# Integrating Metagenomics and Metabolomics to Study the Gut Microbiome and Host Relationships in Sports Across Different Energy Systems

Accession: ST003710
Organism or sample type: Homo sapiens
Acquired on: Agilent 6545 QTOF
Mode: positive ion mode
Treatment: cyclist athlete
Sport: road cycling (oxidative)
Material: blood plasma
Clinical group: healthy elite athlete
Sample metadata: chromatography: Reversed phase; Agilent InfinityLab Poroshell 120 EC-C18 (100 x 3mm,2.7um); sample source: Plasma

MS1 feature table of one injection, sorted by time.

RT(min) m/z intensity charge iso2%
11.82 221.117 1.3e3 - -
11.82 72.946 1.2e3 - -
11.85 592.336 3.7e3 - -
11.85 572.437 3.2e3 1 -
11.85 528.412 3.1e3 1 -
11.85 93.955 1.4e3 - -
11.87 135.044 7.1e3 - -
11.87 581.309 4.3e3 1 -
11.87 484.385 2.7e3 - -
11.87 161.096 2.6e3 - -
11.87 109.101 2.0e3 - -
11.87 335.279 1.3e3 - -
11.89 440.358 2.7e3 - -
11.89 339.345 2.4e3 - -
11.89 379.307 1.7e3 - -
11.89 298.367 1.6e3 - -
11.89 102.955 1.5e3 - -
11.89 279.231 1.5e3 - -
11.89 396.333 1.3e3 - -
11.89 89.060 1.2e3 - -
11.92 302.020 4.1e3 - -
11.92 140.068 1.5e3 - -
11.94 78.997 3.4e3 - -
11.94 88.932 2.7e3 - -
11.94 447.348 1.9e3 - -
11.94 283.264 1.9e3 - -
11.94 222.113 1.6e3 - -
11.94 562.349 1.3e3 - -
11.95 219.175 2.6e3 - -
11.97 502.290 6.5e3 - -
11.97 462.299 2.8e3 - -
11.97 207.174 2.1e3 - -
11.97 117.935 1.3e3 - -
11.97 155.070 1.2e3 - -
11.99 532.339 1.7e3 - -
11.99 1002.662 1.6e3 - -
11.99 768.553 1.5e3 - -
11.99 158.154 1.4e3 - -
12.00 644.263 3.9e3 1 -
12.00 786.654 2.9e3 - -
